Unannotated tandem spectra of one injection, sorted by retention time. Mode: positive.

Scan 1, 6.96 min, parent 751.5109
above 50% of base peak	751.510

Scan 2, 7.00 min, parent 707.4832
above 50% of base peak	707.483
below 15%	177.112

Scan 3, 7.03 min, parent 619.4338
above 50% of base peak	540.000, 619.433
15-50%	393.966, 415.968, 455.982, 475.988, 477.983, 558.010
below 15%	289.937, 290.924, 291.938, 329.952, 331.950, 333.944, 351.958, 413.971, 457.978, 541.006

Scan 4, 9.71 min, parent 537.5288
above 50% of base peak	282.276
15-50%	283.279, 299.301
below 15%	264.263, 281.291, 300.304

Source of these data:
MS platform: impact
Run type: blank
